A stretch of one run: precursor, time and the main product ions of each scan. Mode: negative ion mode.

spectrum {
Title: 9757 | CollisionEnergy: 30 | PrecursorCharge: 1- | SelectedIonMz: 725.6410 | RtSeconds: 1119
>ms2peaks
62.0701 : 28; 62.9918 : 22;
69.8826 : 19; 122.0409 : 21;
302.8344 : 100; 363.9571 : 25;
400.3699 : 24; 425.0070 : 26;
442.3203 : 24; 601.8653 : 25
}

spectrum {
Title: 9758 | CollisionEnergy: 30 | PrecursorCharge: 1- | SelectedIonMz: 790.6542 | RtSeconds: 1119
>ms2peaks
112.9845 : 100; 302.8328 : 55;
356.1754 : 57; 504.0656 : 48;
559.7037 : 44; 581.4144 : 56;
638.6832 : 48
}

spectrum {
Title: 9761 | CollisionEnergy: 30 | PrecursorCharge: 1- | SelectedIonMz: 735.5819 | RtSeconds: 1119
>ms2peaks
100.8638 : 65; 152.1781 : 63;
161.8522 : 67; 178.1853 : 59;
203.8259 : 73; 240.2195 : 63;
265.0356 : 58; 283.3536 : 72;
291.0243 : 62; 712.4753 : 100
}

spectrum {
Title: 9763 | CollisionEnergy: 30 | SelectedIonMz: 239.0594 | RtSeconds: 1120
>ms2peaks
86.0020 : 12; 102.9559 : 16;
122.9062 : 13; 164.8949 : 33;
183.1355 : 12; 206.9423 : 17;
223.0280 : 100
}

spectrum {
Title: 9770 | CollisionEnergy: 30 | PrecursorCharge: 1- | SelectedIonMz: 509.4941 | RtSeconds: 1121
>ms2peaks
66.9081 : 85; 70.9080 : 80;
71.9063 : 85; 94.1312 : 71;
96.9493 : 97; 100.1082 : 76;
114.9218 : 83; 146.9763 : 85;
151.8359 : 79; 209.9683 : 86;
262.3005 : 81; 297.7488 : 97;
302.8379 : 100; 362.0609 : 83
}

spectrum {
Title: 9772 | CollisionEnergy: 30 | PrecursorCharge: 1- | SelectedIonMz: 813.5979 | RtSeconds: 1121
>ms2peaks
68.9946 : 17; 76.9877 : 13;
112.9844 : 100; 151.0485 : 13;
302.8244 : 17; 470.7231 : 15;
474.5406 : 14; 484.0706 : 15;
523.5856 : 15
}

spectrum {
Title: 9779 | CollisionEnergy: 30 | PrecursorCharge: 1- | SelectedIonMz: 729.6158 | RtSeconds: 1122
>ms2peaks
62.0525 : 40; 98.0028 : 28;
151.1634 : 26; 244.1676 : 30;
302.8307 : 100; 435.9974 : 32;
621.4178 : 26; 659.8357 : 30;
692.2563 : 26
}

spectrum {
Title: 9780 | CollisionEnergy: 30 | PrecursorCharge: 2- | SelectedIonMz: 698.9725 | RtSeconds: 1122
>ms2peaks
102.9325 : 30; 118.9032 : 28;
129.3553 : 31; 146.0753 : 27;
214.6197 : 100; 214.6299 : 50;
251.5612 : 31; 253.2171 : 98;
279.2318 : 44; 281.2482 : 57;
302.8272 : 40; 423.7729 : 34;
502.3376 : 30; 750.4425 : 36;
911.7130 : 36; 954.8513 : 32;
959.8909 : 36; 1109.3009 : 36
}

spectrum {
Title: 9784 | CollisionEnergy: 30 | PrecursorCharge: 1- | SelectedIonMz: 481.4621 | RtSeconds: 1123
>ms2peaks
71.0337 : 80; 124.0223 : 80;
136.0442 : 94; 140.8423 : 89;
164.0950 : 86; 232.1995 : 84;
237.0479 : 84; 244.9619 : 80;
250.3026 : 84; 341.7680 : 91;
481.4624 : 100
}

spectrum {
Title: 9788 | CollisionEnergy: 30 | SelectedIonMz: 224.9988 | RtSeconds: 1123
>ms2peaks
57.0727 : 9; 62.0112 : 12;
68.9170 : 9; 111.0052 : 49;
143.0899 : 9; 148.8995 : 14;
150.9455 : 10; 163.8867 : 16;
164.8945 : 36; 171.1144 : 10;
181.0077 : 14; 192.8902 : 10;
210.9881 : 100; 224.9983 : 30
}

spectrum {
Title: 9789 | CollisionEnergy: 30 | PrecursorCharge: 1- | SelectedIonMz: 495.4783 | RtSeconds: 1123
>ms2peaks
95.9133 : 12; 123.0402 : 13;
211.2477 : 30; 211.2598 : 100;
258.0135 : 13; 302.8225 : 30;
302.8397 : 15; 372.6653 : 14;
407.3990 : 13
}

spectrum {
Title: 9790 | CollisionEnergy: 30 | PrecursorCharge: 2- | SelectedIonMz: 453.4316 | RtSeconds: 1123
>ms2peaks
81.1714 : 26; 93.3570 : 25;
96.6945 : 28; 104.1303 : 26;
105.3318 : 28; 126.1060 : 32;
209.8011 : 35; 214.6290 : 100;
257.7455 : 27; 262.5013 : 26;
292.4041 : 30; 302.8307 : 50;
408.8472 : 31; 430.1765 : 31;
453.4307 : 64; 463.5101 : 32;
844.8895 : 39
}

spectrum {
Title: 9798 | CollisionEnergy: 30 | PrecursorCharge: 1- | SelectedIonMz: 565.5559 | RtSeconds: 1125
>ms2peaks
59.0155 : 42; 60.9572 : 36;
86.9221 : 39; 124.9334 : 35;
125.1281 : 37; 187.8853 : 34;
215.1956 : 43; 226.8649 : 35;
302.8329 : 100; 333.2213 : 40;
356.9276 : 34; 369.3353 : 37;
397.7982 : 41; 504.9889 : 31
}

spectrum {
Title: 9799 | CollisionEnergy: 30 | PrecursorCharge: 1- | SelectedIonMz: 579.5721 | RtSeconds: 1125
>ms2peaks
50.2213 : 39; 50.5201 : 36;
50.6644 : 32; 57.2650 : 42;
79.0220 : 34; 80.1544 : 31;
80.5880 : 33; 168.5380 : 33;
214.6286 : 100; 214.6409 : 60;
283.4796 : 38; 302.8333 : 46;
347.1322 : 36; 369.6115 : 34
}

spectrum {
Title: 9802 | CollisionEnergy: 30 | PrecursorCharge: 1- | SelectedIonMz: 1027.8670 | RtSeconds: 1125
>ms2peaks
88.9557 : 88; 302.8345 : 83;
344.9981 : 100; 468.5000 : 80;
483.1998 : 86
}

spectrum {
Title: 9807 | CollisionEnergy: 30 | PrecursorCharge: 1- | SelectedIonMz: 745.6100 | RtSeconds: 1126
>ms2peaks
62.0945 : 82; 90.9823 : 77;
104.8969 : 89; 288.3619 : 100;
407.4967 : 87; 454.4599 : 82;
603.0184 : 81; 649.9150 : 98
}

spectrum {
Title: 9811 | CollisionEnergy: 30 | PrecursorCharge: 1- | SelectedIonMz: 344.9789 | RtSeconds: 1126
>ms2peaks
52.0318 : 9; 62.0174 : 13;
81.0469 : 10; 83.9957 : 10;
137.1508 : 9; 145.8091 : 10;
163.9943 : 9; 210.8222 : 100;
211.9186 : 10; 280.9834 : 30;
294.0541 : 12; 302.8320 : 23;
314.1507 : 10
}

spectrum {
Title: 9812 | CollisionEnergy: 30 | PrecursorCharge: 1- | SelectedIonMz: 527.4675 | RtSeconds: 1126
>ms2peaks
84.9835 : 27; 86.1163 : 27;
99.8662 : 27; 109.1000 : 30;
121.1549 : 27; 172.8933 : 27;
246.8657 : 36; 302.8315 : 100;
323.0610 : 26; 359.1569 : 28;
446.3810 : 27; 527.4678 : 57
}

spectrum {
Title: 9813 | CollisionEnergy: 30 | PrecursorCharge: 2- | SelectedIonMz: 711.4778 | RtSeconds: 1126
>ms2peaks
142.9131 : 30; 152.9945 : 29;
160.6418 : 30; 167.9988 : 24;
214.6272 : 100; 223.0880 : 28;
253.2169 : 55; 279.2327 : 65;
281.2483 : 56; 302.9111 : 31;
643.6549 : 32; 923.4547 : 35;
939.6952 : 36; 1265.2263 : 31
}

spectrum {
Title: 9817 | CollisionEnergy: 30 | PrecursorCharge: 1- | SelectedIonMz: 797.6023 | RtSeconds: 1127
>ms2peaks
86.8849 : 18; 92.9616 : 18;
112.9846 : 59; 302.8172 : 65;
302.8382 : 100; 305.7988 : 22;
369.8893 : 19; 444.1135 : 20;
535.5598 : 23; 545.7541 : 18;
715.6565 : 45; 715.7223 : 29;
717.3102 : 19
}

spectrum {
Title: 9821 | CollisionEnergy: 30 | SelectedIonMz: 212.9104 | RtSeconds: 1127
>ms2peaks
61.0879 : 3; 112.9845 : 4;
118.9231 : 33; 147.9002 : 3;
168.9886 : 100; 180.8578 : 3;
212.9107 : 18
}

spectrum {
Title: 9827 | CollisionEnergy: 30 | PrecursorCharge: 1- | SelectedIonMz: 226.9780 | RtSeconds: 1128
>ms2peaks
68.9946 : 19; 112.9845 : 100
}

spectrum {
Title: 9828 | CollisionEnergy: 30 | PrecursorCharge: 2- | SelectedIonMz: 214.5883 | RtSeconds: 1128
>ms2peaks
57.4893 : 98; 58.8219 : 87;
60.5227 : 78; 60.8953 : 81;
60.9004 : 86; 97.3444 : 87;
106.5497 : 90; 118.8306 : 100;
132.4706 : 82; 149.9621 : 79;
239.9659 : 90; 387.0208 : 92
}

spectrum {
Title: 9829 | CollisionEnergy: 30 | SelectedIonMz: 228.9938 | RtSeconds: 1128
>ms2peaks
68.9947 : 14; 84.9897 : 5;
90.0728 : 5; 112.9845 : 100;
168.0325 : 5; 182.9882 : 31;
196.9154 : 10
}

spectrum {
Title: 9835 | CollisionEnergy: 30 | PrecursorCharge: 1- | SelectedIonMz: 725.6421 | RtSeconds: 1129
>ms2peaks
272.3148 : 52; 302.8083 : 53;
302.8179 : 48; 302.8383 : 100;
380.3755 : 53; 417.7065 : 58;
469.9474 : 56; 491.5047 : 52;
673.7456 : 60
}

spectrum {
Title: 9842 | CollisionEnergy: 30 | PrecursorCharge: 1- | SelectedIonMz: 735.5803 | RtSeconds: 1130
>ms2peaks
120.1267 : 67; 138.8576 : 57;
267.7311 : 61; 302.8306 : 100;
515.2108 : 76; 701.7364 : 80
}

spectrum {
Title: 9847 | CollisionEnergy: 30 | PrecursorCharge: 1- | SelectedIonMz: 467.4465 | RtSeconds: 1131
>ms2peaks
59.9032 : 81; 211.1548 : 100;
289.1489 : 93; 302.8356 : 96;
316.3474 : 82
}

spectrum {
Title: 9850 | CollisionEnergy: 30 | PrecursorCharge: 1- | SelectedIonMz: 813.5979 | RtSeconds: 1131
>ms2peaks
68.9054 : 15; 68.9946 : 23;
80.8769 : 13; 94.0974 : 15;
112.9845 : 100; 139.0878 : 14;
202.1832 : 15; 302.8333 : 35;
541.4879 : 16; 553.6768 : 17;
804.5236 : 19
}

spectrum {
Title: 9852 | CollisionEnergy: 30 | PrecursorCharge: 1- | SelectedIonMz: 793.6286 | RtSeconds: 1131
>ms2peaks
57.9076 : 56; 112.9846 : 89;
129.9507 : 66; 133.0971 : 62;
134.0469 : 71; 166.2128 : 64;
211.0236 : 61; 239.8725 : 59;
278.8552 : 66; 302.8311 : 100;
320.0698 : 68; 379.0967 : 65;
401.0155 : 60; 621.1549 : 76;
776.2903 : 77
}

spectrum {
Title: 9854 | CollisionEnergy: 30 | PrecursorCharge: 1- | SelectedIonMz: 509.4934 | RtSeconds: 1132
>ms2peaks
50.9021 : 63; 51.9960 : 54;
134.9371 : 67; 210.8937 : 89;
210.9016 : 68; 262.2280 : 61;
302.8250 : 76; 359.7865 : 60;
387.0282 : 75; 451.4772 : 59;
509.4935 : 100
}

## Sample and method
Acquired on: Thermo Q Exactive HF-X Orbitrap
This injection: method: data-dependent MS2, negative mode; run type: pooled QC; material: Hep3B Cells; chromatography: Reversed phase; Thermo Accucore C30 (150 x 2.1mm,2.6um)
Project: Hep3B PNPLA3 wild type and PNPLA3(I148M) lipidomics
